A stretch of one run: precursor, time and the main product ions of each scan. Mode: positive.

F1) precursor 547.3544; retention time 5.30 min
major [above 15% of base peak]: m/z 93.9445; 162.9407; 241.1232; 242.9221; 297.1040; 313.1718; 415.2820; 544.5145; 545.3327; 547.3540

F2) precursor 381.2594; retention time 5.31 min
major [above 15% of base peak]: m/z 119.0513; 297.1144; 331.2185; 337.1125; 379.2546; 381.2583
minor [below 15%]: m/z 274.7550; 286.2647; 336.3638; 362.2818

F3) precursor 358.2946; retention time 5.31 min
major [above 15% of base peak]: m/z 358.2972
minor [below 15%]: m/z 143.0809; 195.1956; 198.0254; 203.1102; 284.0364; 287.8867; 294.2704; 313.2142; 335.1238

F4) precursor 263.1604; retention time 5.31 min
major [above 15% of base peak]: m/z 135.0593; 177.8341; 193.1267; 197.1162; 217.0767; 228.8413; 242.2775; 261.0994; 261.1508; 263.1599

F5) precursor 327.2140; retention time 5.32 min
major [above 15% of base peak]: m/z 125.1316; 215.0668; 284.9697; 285.2771; 292.2152; 294.2774; 299.1833; 312.1443; 325.2393; 327.2120

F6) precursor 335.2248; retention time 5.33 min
major [above 15% of base peak]: m/z 150.0195; 209.1163; 223.1357; 271.1642; 273.2231; 297.1129; 311.0938; 318.1685; 333.2035; 333.2531

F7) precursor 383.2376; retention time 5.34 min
major [above 15% of base peak]: m/z 109.0987; 158.9689; 195.0899; 217.1617; 311.1884; 337.9497; 367.2530; 380.2794; 381.2115; 381.2569

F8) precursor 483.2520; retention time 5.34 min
major [above 15% of base peak]: m/z 159.0116; 279.2100; 478.8406; 481.2615; 483.2511
minor [below 15%]: m/z 240.9255; 263.0034; 308.2602; 312.2215; 481.3023

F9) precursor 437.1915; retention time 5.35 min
major [above 15% of base peak]: m/z 187.0923; 203.8142; 249.1439; 303.1517; 359.1116; 377.3277; 387.4308; 435.2751; 437.1925
minor [below 15%]: m/z 316.8561

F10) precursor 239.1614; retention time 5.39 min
major [above 15% of base peak]: m/z 95.0861; 109.0945; 124.9512; 135.0846; 145.1139; 164.1496; 179.0888; 179.1820; 221.1538; 239.1600

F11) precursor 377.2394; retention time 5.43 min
major [above 15% of base peak]: m/z 377.2410
minor [below 15%]: m/z 110.0746; 155.1328; 231.1290; 267.2064; 268.1963; 349.9491; 357.2696; 362.4080; 369.2601

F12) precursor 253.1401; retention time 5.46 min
major [above 15% of base peak]: m/z 253.1408
minor [below 15%]: m/z 94.0719; 107.8467; 165.1355; 171.1407; 211.9839; 213.1097; 231.1109; 235.2075; 251.1553

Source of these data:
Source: Homo sapiens
Instrument: maXis
Preparation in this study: Skin swabs extracted in 50% ethanol, analysed by LC-MS/MS on a Bruker maXis qTOF.
Time: day 10
Material: facial skin swab
Dataset: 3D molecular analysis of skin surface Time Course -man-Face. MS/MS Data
